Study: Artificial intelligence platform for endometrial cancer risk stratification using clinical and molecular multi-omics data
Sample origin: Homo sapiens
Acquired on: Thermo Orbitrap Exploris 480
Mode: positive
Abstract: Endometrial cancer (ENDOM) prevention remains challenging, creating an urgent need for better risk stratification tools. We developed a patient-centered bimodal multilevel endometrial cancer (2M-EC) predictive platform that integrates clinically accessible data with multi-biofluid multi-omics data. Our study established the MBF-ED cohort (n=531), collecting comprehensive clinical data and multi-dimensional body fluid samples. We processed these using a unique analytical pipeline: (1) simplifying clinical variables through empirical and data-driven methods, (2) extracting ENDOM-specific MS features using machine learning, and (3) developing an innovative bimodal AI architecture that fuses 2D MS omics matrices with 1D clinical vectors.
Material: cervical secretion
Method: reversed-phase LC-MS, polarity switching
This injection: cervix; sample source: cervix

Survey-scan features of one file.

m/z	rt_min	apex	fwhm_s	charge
200.164	8.92	9.6e5	20	-
818.618	8.93	3.8e6	3	-
695.147	8.93	3.3e6	3	3
319.284	8.93	1.9e6	3	-
424.363	8.93	1.4e6	3	-
680.472	8.94	3.4e6	4	3
363.310	8.94	2.1e6	4	-
816.621	8.95	3.9e6	28	-
452.394	8.95	3.0e6	4	-
758.478	8.95	1.6e6	30	-
300.290	8.95	1.5e6	3	-
989.677	8.95	1.2e6	3	-
774.593	8.96	4.2e6	3	1
557.414	8.96	3.5e6	3	2
490.329	8.96	2.7e6	3	-
337.273	8.96	1.7e6	3	-
478.817	8.96	1.5e6	5	-
144.174	8.96	9.0e5	11	-
368.425	8.96	9.0e5	5	-
796.526	8.96	8.8e5	3	-
499.339	8.97	3.1e6	4	-
371.101	8.97	2.7e6	3	-
967.663	8.97	2.2e6	4	2
355.070	8.97	1.8e6	3	-
240.269	8.97	1.2e6	3	-
212.237	8.97	8.0e5	25	-
535.400	8.98	3.6e6	3	-
945.651	8.98	2.2e6	3	2
1052.768	8.98	1.7e6	3	-
228.269	8.98	8.3e5	15	-
923.636	9.00	3.6e6	3	2
445.248	9.00	1.9e6	3	-
617.179	9.00	1.1e6	11	-
895.576	9.00	9.0e5	3	-
117.110	9.02	4.1e6	51	-
513.387	9.02	2.2e6	3	-
354.336	9.02	2.0e6	3	-
546.352	9.02	1.9e6	3	-
336.326	9.02	1.3e6	3	-
851.548	9.03	2.0e6	4	-
